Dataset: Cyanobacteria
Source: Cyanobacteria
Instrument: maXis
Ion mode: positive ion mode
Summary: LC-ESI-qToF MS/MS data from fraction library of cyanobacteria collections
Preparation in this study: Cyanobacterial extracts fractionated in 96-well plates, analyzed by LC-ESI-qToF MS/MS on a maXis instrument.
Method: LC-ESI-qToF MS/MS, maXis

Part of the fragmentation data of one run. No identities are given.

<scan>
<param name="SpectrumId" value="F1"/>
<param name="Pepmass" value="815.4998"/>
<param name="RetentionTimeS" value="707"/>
<mz>136.1807 141.0785 175.1547 177.1947 227.0596 376.1060 541.6695 644.7458 678.8367 813.8273</mz>
<height>51 45 40 46 100 47 43 43 44 41</height>
</scan>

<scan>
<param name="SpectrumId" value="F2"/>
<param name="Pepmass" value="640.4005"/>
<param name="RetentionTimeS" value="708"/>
<mz>122.1597 170.1766 202.1820 246.1761 356.0079 437.4102 558.8312 569.6053 570.5825 638.6185</mz>
<height>51 41 47 44 42 46 44 65 100 53</height>
</scan>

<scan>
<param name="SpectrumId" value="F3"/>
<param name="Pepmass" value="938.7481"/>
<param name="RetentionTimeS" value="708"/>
<mz>227.0621 363.0994 431.1223 494.8088 522.8476 523.8491 635.1912 935.0292 936.0295 937.0146</mz>
<height>100 46 28 27 42 31 47 32 69 23</height>
</scan>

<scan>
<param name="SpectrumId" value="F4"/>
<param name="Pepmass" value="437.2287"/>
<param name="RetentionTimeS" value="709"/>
<mz>167.0871 186.1835 265.3068 266.0824 299.3618 301.3165 371.3488 372.3508 434.4849 435.4303</mz>
<height>74 50 50 63 51 55 63 63 59 100</height>
</scan>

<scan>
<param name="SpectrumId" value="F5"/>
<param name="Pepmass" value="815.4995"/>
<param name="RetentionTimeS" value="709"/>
<mz>198.0700 227.0620 363.1019 365.2473 494.8223 516.1501 683.7416 759.1507 813.0349 813.7446</mz>
<height>43 100 30 30 30 39 30 32 39 41</height>
</scan>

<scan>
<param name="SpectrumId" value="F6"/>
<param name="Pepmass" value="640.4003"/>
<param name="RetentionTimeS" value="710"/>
<mz>185.1689 227.0599 243.0467 363.1137 371.3488 437.3432 570.5845 572.5799 575.7774 637.5669</mz>
<height>40 100 44 40 40 40 44 40 39 45</height>
</scan>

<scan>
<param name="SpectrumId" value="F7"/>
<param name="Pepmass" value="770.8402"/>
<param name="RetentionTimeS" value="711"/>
<mz>159.0412 227.0618 266.0915 363.1000 431.1242 432.1263 499.1422 567.1656 635.1836 767.8129</mz>
<height>16 100 15 40 32 11 43 31 37 11</height>
</scan>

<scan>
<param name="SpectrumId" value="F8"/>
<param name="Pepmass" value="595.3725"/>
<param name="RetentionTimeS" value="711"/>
<mz>159.0399 227.0598 242.2151 295.0789 363.1009 412.3345 431.1249 457.4993 525.5458 593.6423</mz>
<height>35 100 24 24 31 24 25 24 75 29</height>
</scan>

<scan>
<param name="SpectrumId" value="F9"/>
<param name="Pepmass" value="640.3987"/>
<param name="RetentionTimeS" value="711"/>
<mz>189.1750 229.0692 266.0882 280.2923 295.0845 380.1736 402.1363 569.5779 570.5850 638.6970</mz>
<height>44 52 57 58 46 49 50 100 52 65</height>
</scan>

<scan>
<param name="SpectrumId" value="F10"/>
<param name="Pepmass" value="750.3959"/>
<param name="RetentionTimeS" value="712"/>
<mz>653.6351 693.6875 709.7264 710.7301 711.7272 712.7300 713.7337</mz>
<height>1 2 100 47 54 19 3</height>
</scan>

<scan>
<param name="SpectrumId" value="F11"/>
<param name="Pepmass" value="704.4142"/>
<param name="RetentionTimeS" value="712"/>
<mz>159.0390 227.0604 289.2361 290.2401 345.3289 361.3172 363.1016 401.4151 431.1219 567.1655</mz>
<height>31 50 36 21 33 34 31 33 100 23</height>
</scan>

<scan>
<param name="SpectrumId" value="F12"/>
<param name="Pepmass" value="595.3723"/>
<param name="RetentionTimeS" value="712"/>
<mz>159.0410 227.0587 252.9974 384.3822 389.0369 457.0703 492.7819 525.5414 526.5472 593.5958</mz>
<height>58 73 41 41 48 55 52 100 41 48</height>
</scan>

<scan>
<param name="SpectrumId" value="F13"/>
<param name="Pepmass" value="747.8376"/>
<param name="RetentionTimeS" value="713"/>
<mz>653.6309 693.6852 694.6855 695.6781 709.7247 710.7285 711.7264 712.7287</mz>
<height>1 4 2 2 100 41 32 5</height>
</scan>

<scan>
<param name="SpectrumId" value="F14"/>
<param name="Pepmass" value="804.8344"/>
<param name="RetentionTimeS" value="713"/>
<mz>227.0602 266.0902 431.1138 437.1497 481.7708 499.1406 592.5797 771.2496 801.8983 802.9081</mz>
<height>100 16 26 11 12 26 12 15 19 12</height>
</scan>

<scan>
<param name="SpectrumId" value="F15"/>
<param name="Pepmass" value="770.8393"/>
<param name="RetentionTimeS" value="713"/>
<mz>159.0023 227.0054 363.0152 431.0183 432.0121 494.6940 499.0269 567.0287 635.0263 703.0370</mz>
<height>11 100 31 23 9 11 35 16 24 16</height>
</scan>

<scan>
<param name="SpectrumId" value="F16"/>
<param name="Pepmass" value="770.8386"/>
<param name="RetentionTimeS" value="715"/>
<mz>159.0020 227.0055 363.0157 431.0166 499.0219 500.0153 567.0276 635.0308 703.0304 767.6597</mz>
<height>28 100 30 50 85 13 36 21 16 11</height>
</scan>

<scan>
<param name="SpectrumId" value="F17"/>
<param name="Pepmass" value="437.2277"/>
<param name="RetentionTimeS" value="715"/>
<mz>185.9318 233.0380 233.1656 263.2586 270.3368 305.0513 353.2109 422.3356 435.2328 435.3335</mz>
<height>80 92 64 69 69 83 73 84 66 100</height>
</scan>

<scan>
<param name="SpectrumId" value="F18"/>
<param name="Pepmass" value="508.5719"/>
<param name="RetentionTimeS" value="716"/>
<mz>227.0070 404.9010 421.3307 423.2410 437.3511 438.3289 441.3999 453.8930 496.3211 506.6913</mz>
<height>46 50 79 49 68 100 75 56 66 79</height>
</scan>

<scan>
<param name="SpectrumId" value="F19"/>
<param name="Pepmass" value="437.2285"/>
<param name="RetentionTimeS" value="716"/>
<mz>111.1403 173.1108 183.1470 198.2295 301.2493 320.9429 369.1756 371.3397 398.4341 434.3563</mz>
<height>56 53 65 55 59 100 72 62 56 55</height>
</scan>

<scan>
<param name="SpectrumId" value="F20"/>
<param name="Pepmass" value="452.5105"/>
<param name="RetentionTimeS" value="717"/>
<mz>125.0903 149.0581 159.0056 177.1544 307.1752 383.0340 385.3224 393.3154 413.3535 449.3033</mz>
<height>58 62 68 68 63 82 63 100 90 70</height>
</scan>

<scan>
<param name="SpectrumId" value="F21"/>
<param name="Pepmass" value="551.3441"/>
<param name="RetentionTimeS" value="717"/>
<mz>166.1244 227.0046 265.7260 296.3661 315.2696 355.8241 481.3820 483.3878 503.3741 548.7069</mz>
<height>27 33 27 27 28 28 100 29 67 43</height>
</scan>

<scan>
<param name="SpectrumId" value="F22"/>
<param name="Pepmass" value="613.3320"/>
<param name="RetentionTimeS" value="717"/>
<mz>205.0585 227.0003 311.3726 481.3795 576.5176 597.6324 610.5207 611.3849 611.5157 611.8004</mz>
<height>64 100 65 87 77 65 73 82 65 92</height>
</scan>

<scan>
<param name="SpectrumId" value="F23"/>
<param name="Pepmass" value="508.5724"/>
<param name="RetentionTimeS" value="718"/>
<mz>159.1627 270.3173 291.2314 327.2026 400.8116 437.2391 438.9931 468.9500 506.3199 506.5631</mz>
<height>62 58 54 85 55 74 53 53 59 100</height>
</scan>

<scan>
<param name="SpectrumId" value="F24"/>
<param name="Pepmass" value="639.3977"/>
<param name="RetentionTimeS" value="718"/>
<mz>167.1475 226.9521 367.0617 553.2996 569.3154 570.3254 636.4931 637.3921 637.4606 637.5066</mz>
<height>44 100 40 40 57 52 50 46 67 40</height>
</scan>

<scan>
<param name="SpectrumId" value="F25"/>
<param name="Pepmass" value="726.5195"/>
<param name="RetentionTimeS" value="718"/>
<mz>119.0838 135.0752 226.9516 657.3846 681.4677 682.4695 685.4351 686.4427 724.8278 726.5300</mz>
<height>100 35 41 28 48 27 52 27 22 85</height>
</scan>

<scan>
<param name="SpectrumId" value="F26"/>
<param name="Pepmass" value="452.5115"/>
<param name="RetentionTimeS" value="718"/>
<mz>172.1194 273.1816 315.1750 357.8615 385.1815 394.2123 394.3349 414.2838 450.3087 452.5164</mz>
<height>6 6 6 6 7 6 7 6 6 100</height>
</scan>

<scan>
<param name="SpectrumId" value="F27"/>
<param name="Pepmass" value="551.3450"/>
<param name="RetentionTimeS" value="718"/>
<mz>122.0971 362.9398 365.1537 481.2572 482.2567 484.2795 492.5579 519.8312 548.3724 548.5728</mz>
<height>28 34 31 100 42 31 30 35 39 41</height>
</scan>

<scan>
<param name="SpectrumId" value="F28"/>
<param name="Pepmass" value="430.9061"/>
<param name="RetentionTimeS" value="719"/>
<mz>158.9595 158.9873 184.8901 226.9492 227.9511 275.1583 294.9335 295.1020 429.2579 429.3133</mz>
<height>21 5 8 100 6 5 5 5 7 14</height>
</scan>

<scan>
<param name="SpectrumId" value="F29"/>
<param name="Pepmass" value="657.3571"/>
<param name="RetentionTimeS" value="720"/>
<mz>265.9539 304.9825 420.9002 654.3895 654.4261 654.5197 655.3691 655.4244 655.4659 657.3660</mz>
<height>19 12 12 17 13 11 22 13 16 100</height>
</scan>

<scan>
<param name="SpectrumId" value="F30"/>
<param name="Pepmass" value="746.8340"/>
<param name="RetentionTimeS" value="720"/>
<mz>158.9632 226.9498 653.3128 693.3450 694.3547 709.3790 709.5262 710.3822 711.3770</mz>
<height>1 1 2 3 1 100 1 28 10</height>
</scan>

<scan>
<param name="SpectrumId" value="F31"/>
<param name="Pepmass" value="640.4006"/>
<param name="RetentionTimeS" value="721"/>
<mz>120.9908 190.1821 226.9465 241.0733 430.9080 497.2766 637.3844 637.4396 638.3768 640.4030</mz>
<height>15 15 31 17 17 31 21 14 14 100</height>
</scan>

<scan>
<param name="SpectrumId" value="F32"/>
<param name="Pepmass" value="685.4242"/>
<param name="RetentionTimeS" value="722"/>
<mz>158.9600 221.0846 226.9505 227.9505 265.9630 494.5627 614.3412 682.4388 683.4323 685.4343</mz>
<height>2 1 2 1 2 2 2 2 32 100</height>
</scan>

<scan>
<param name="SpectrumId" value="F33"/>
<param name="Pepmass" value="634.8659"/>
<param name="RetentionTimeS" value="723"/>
<mz>142.0492 158.9619 226.9506 294.9348 362.9255 363.9269 430.9104 498.9026 566.8810 569.3124</mz>
<height>19 82 100 31 85 24 80 25 20 29</height>
</scan>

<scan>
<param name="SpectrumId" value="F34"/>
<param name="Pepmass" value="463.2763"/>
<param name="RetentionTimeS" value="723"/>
<mz>127.1427 143.0854 158.9646 226.9541 231.0773 243.1146 393.2049 408.2047 460.3260 461.1645</mz>
<height>57 31 32 69 45 34 100 42 38 68</height>
</scan>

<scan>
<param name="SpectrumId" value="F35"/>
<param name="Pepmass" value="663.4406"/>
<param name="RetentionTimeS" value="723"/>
<mz>158.9621 226.9499 252.8778 362.9240 430.9084 439.2006 495.2615 551.3224 607.3897 608.3995</mz>
<height>25 100 30 59 49 49 50 34 33 26</height>
</scan>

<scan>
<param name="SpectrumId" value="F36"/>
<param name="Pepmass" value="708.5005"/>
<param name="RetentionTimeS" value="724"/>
<mz>439.3111 495.3882 496.3918 497.3966 551.4642 552.4655 607.5397 663.6178 664.6194 665.6207</mz>
<height>29 100 41 8 55 23 20 64 43 7</height>
</scan>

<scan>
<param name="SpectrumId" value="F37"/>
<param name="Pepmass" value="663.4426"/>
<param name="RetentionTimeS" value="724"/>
<mz>227.0074 363.0102 383.2347 439.3119 440.3194 495.3887 496.3860 551.4613 607.5392 608.5460</mz>
<height>23 23 31 76 35 100 55 35 30 42</height>
</scan>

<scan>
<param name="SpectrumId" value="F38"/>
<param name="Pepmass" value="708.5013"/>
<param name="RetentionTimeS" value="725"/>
<mz>439.4191 495.5090 496.5125 551.5977 552.6009 607.6879 608.6924 663.7807 664.7846 665.7871</mz>
<height>11 46 16 27 12 12 6 100 39 11</height>
</scan>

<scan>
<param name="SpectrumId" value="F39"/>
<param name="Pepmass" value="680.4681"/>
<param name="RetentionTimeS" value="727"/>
<mz>439.4185 440.4223 495.5092 496.5109 551.5980 552.6017 607.6891 663.7794 664.7790 665.7895</mz>
<height>45 13 94 25 43 14 13 100 38 14</height>
</scan>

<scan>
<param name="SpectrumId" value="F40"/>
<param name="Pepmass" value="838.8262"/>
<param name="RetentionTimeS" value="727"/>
<mz>173.1618 174.1653 174.2112 227.0615 363.1012 567.1703 635.1859 685.7592 703.2018 771.8677</mz>
<height>100 9 11 40 16 9 9 11 19 9</height>
</scan>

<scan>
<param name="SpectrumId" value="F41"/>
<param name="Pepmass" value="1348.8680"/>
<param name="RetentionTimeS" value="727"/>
<mz>227.0660 363.1072 431.1260 670.4578 674.2261 685.7704 686.7765 687.7776 688.7817 726.8087</mz>
<height>3 3 4 3 3 100 54 13 4 3</height>
</scan>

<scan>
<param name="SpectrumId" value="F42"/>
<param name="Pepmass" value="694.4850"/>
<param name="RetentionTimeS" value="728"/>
<mz>439.4154 440.4103 495.5076 496.5135 551.5989 552.5934 607.6870 663.7770 664.7788 691.0214</mz>
<height>25 17 100 24 36 27 24 65 24 15</height>
</scan>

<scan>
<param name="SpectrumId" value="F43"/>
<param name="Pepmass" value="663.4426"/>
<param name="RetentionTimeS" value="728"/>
<mz>327.2396 383.3316 439.4203 440.4226 495.5100 496.5189 551.5987 552.6068 607.6901 608.6955</mz>
<height>10 22 67 25 100 26 18 14 39 11</height>
</scan>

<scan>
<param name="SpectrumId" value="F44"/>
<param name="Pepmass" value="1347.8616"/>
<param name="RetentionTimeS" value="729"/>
<mz>227.0185 227.0624 431.1283 568.1839 663.8271 685.7729 685.8771 686.7772 686.9377 687.7825</mz>
<height>4 10 6 4 4 100 4 42 4 14</height>
</scan>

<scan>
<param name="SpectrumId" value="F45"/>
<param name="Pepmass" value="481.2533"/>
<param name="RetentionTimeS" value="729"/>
<mz>227.0568 266.0944 305.1447 309.2517 331.3316 395.3253 416.1117 441.5187 442.5127 479.0113</mz>
<height>31 40 36 31 34 35 30 100 32 38</height>
</scan>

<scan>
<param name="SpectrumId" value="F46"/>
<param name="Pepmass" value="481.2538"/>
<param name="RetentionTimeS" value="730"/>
<mz>209.1465 226.7510 344.0985 371.0828 393.1659 435.4497 441.5132 461.5193 479.5597 479.7444</mz>
<height>37 35 45 47 42 34 100 35 37 41</height>
</scan>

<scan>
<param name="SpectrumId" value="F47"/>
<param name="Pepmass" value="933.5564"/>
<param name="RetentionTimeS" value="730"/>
<mz>227.0620 271.2106 431.1203 545.5210 577.5656 605.5743 606.5773 691.6492 692.6591 693.6451</mz>
<height>28 74 26 44 26 67 27 100 32 21</height>
</scan>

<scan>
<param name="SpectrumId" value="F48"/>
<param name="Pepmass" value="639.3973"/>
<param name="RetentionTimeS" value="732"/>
<mz>159.0397 199.1900 215.1967 266.0903 301.3107 437.3617 469.5481 519.5881 569.5875 637.6839</mz>
<height>63 46 46 87 58 53 55 55 100 79</height>
</scan>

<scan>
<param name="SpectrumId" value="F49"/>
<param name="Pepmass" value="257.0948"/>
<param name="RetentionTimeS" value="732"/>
<mz>121.0435 134.0758 177.1599 189.1761 190.1815 200.2133 211.2229 239.2592 255.2752 255.3060</mz>
<height>51 70 58 99 55 51 60 60 100 58</height>
</scan>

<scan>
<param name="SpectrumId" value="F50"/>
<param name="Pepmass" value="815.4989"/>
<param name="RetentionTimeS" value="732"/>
<mz>150.1991 159.0385 173.1707 227.0646 243.0465 266.0839 363.0960 419.5010 537.5092 685.7667</mz>
<height>100 18 18 23 18 23 22 19 23 27</height>
</scan>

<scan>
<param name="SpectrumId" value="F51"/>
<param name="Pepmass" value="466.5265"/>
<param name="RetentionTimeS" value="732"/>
<mz>155.1513 159.0401 203.1679 227.0593 266.0883 431.1240 463.5013 464.0025 464.1539 464.5203</mz>
<height>27 40 29 45 53 35 100 90 28 48</height>
</scan>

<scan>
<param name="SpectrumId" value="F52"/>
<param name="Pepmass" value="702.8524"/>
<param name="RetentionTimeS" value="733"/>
<mz>159.0391 227.0591 228.0649 363.0974 431.1206 432.1288 495.5024 499.1451 567.1628 663.7779</mz>
<height>15 41 9 37 100 12 12 23 19 17</height>
</scan>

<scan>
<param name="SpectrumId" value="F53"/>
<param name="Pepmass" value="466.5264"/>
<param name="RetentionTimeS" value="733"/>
<mz>156.1468 198.0721 227.0619 266.0887 301.3238 302.3095 400.3630 463.5180 463.9966 464.5304</mz>
<height>36 27 31 97 38 26 26 84 100 60</height>
</scan>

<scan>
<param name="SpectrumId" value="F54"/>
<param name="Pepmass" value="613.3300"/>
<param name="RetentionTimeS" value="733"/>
<mz>108.1302 199.2169 227.0633 273.1026 407.1435 439.1461 461.2707 481.4895 610.7065 610.9467</mz>
<height>64 96 63 71 64 66 66 64 97 100</height>
</scan>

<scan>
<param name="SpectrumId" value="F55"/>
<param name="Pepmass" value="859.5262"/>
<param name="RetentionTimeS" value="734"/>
<mz>48.0674 159.0381 201.1679 227.0617 266.0878 299.2401 363.0997 431.1246 437.2166 442.5053</mz>
<height>27 46 37 100 30 26 24 38 31 30</height>
</scan>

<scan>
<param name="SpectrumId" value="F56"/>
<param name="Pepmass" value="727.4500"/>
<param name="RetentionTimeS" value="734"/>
<mz>159.0378 227.0626 494.8058 594.1239 657.5438 685.7649 686.7675 687.7757 688.7730 725.8156</mz>
<height>9 8 6 5 5 100 51 12 12 6</height>
</scan>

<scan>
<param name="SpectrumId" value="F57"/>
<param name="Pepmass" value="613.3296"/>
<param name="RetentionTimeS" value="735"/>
<mz>108.1326 159.0407 333.2683 389.4752 480.4455 512.5401 531.5025 609.6844 609.9713 611.6425</mz>
<height>98 90 81 83 83 100 78 80 85 83</height>
</scan>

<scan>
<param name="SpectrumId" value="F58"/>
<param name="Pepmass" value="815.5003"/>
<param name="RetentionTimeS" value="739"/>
<mz>227.0603 266.0782 363.1028 431.1183 537.5048 538.5164 539.5195 540.5379 812.1638 813.9009</mz>
<height>75 34 37 38 48 100 43 42 34 38</height>
</scan>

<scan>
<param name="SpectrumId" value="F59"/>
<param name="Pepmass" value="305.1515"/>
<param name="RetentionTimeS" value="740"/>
<mz>97.0590 212.2163 303.2557 303.2881</mz>
<height>60 44 39 100</height>
</scan>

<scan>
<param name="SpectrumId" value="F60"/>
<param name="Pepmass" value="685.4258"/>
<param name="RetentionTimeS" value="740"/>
<mz>121.1593 159.0409 227.0606 431.1153 487.0718 497.1810 518.4901 567.1722 638.6771 683.7612</mz>
<height>8 14 14 12 8 7 8 8 8 100</height>
</scan>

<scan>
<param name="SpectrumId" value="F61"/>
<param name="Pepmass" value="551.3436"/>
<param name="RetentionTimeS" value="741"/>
<mz>217.0286 251.3154 481.4953 482.4929 506.6856 508.7902 509.7920 510.7968 549.0994 549.5992</mz>
<height>4 4 10 6 5 100 28 7 4 4</height>
</scan>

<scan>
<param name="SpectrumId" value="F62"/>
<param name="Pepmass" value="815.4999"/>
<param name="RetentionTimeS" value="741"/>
<mz>159.0384 227.0585 271.1109 295.0861 363.0991 431.1201 449.1281 538.5139 539.5242 812.0629</mz>
<height>40 36 20 26 39 18 28 35 100 18</height>
</scan>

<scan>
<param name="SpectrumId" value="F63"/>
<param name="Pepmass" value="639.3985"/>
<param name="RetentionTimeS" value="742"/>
<mz>165.0907 175.0199 215.1790 235.0132 287.2850 365.1199 437.3592 569.5793 636.8082 637.6138</mz>
<height>58 54 54 60 73 78 58 84 100 55</height>
</scan>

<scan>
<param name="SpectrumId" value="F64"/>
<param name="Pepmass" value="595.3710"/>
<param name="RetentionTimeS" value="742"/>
<mz>227.0590 363.1044 389.0492 431.1280 492.7979 507.8561 525.5412 526.5452 527.5668 552.7846</mz>
<height>60 60 32 46 48 37 100 50 39 31</height>
</scan>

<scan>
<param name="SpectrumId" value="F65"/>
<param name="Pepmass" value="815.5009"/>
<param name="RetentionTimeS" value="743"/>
<mz>201.0495 227.0609 371.3560 455.5303 522.4600 538.5167 539.5244 540.5252 625.1354 701.2910</mz>
<height>18 41 14 14 14 59 100 51 14 14</height>
</scan>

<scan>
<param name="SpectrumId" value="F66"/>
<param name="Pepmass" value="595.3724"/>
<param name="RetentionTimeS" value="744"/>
<mz>159.0413 227.0602 295.0746 347.4311 363.0953 431.1196 525.5426 526.5436 592.6759 593.7960</mz>
<height>33 36 37 31 42 28 100 53 36 35</height>
</scan>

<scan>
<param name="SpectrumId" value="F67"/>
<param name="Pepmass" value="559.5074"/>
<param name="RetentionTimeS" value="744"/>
<mz>219.0306 227.0577 295.0931 333.2877 423.0785 489.1130 530.0825 556.8395 557.6154 557.7023</mz>
<height>55 100 61 70 66 60 60 74 60 74</height>
</scan>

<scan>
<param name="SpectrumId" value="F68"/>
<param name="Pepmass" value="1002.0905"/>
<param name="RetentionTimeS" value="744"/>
<mz>131.0479 227.0597 243.0381 337.0856 431.1296 494.8039 495.8086 496.8144 567.1666 703.1973</mz>
<height>4 15 6 4 6 100 37 12 4 7</height>
</scan>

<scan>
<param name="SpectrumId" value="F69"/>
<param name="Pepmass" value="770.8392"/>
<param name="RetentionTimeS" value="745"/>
<mz>159.0394 227.0590 228.0622 361.2884 363.1006 431.1208 499.1449 567.1643 635.1757 767.9075</mz>
<height>44 100 8 8 33 50 37 15 10 8</height>
</scan>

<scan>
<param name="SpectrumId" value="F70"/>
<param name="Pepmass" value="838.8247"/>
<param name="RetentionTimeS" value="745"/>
<mz>159.0392 227.0595 291.3309 295.0739 363.1011 431.1208 432.1282 567.1613 606.1973 703.2041</mz>
<height>46 100 17 13 25 25 14 37 13 35</height>
</scan>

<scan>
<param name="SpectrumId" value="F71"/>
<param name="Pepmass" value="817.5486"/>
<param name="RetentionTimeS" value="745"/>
<mz>159.0394 227.0638 266.0927 537.5057 538.5147 539.5221 540.5297 814.8857 815.3096 815.9061</mz>
<height>20 27 16 19 42 88 26 14 12 100</height>
</scan>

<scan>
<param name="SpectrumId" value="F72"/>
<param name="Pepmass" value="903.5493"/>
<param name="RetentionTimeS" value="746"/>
<mz>227.0594 460.4443 492.4899 519.4859 520.4954 521.5056 606.5759 607.5777 635.1763 771.2245</mz>
<height>100 42 35 43 56 25 25 31 22 27</height>
</scan>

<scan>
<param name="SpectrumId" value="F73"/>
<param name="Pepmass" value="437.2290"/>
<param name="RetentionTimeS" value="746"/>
<mz>143.0975 227.0628 237.1297 275.3018 302.3203 367.3535 371.3517 391.3997 434.4783 435.4333</mz>
<height>42 100 39 44 36 38 40 38 50 98</height>
</scan>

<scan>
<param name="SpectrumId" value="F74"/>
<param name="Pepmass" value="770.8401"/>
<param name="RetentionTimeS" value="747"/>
<mz>159.0418 227.0603 363.1012 431.1214 470.1479 499.1400 567.1641 635.1829 636.1906 703.2006</mz>
<height>10 100 40 41 18 69 38 18 15 16</height>
</scan>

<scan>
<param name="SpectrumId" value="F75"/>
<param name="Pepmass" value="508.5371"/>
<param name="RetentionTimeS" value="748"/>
<mz>170.8840 187.1121 227.0015 305.0647 326.0484 422.3201 437.3379 459.3419 506.4513 506.6572</mz>
<height>63 78 94 63 63 74 100 64 64 85</height>
</scan>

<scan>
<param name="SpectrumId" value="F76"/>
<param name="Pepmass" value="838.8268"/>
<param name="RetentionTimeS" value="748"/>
<mz>159.0020 227.0054 266.0254 363.0169 431.0209 470.0263 567.0258 635.0353 703.0309 771.0417</mz>
<height>34 100 13 26 24 12 33 23 40 13</height>
</scan>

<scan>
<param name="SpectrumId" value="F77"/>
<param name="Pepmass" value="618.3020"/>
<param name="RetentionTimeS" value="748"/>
<mz>315.1329 316.1365 317.1310 333.1476 521.3507 522.3578 523.3487 577.4291 578.4299 579.4265</mz>
<height>100 23 28 36 53 33 27 37 28 22</height>
</scan>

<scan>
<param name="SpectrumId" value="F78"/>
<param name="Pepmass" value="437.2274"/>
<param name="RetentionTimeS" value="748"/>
<mz>184.9319 200.2244 262.0429 266.0214 388.9707 395.1470 404.3404 406.3041 434.3766 435.3998</mz>
<height>100 78 55 51 60 56 69 58 83 84</height>
</scan>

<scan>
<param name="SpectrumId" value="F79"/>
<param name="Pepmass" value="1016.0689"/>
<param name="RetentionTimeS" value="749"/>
<mz>227.0061 269.0237 285.0913 295.0140 355.3474 431.0200 508.6685 509.6714 510.6790 703.0500</mz>
<height>33 9 10 11 9 20 100 49 10 14</height>
</scan>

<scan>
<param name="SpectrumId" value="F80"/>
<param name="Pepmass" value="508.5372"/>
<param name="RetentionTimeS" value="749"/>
<mz>127.8409 153.1585 227.0045 306.0515 315.9542 349.2557 437.3369 467.9292 505.9631 506.6891</mz>
<height>49 53 78 58 62 49 100 51 62 56</height>
</scan>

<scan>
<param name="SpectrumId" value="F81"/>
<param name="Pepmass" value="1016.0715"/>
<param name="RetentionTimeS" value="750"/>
<mz>227.0033 266.0309 402.0271 431.0189 494.6764 508.6637 509.6650 510.6873 606.0358 882.9024</mz>
<height>26 12 12 11 14 100 42 18 15 14</height>
</scan>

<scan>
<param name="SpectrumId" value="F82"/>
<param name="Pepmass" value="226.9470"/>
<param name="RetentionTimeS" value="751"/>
<mz>67.9846 90.9755 114.9562 139.0482 140.9904 141.9239 145.0830 145.9521 158.9599 184.9878</mz>
<height>9 21 9 9 7 8 7 9 100 9</height>
</scan>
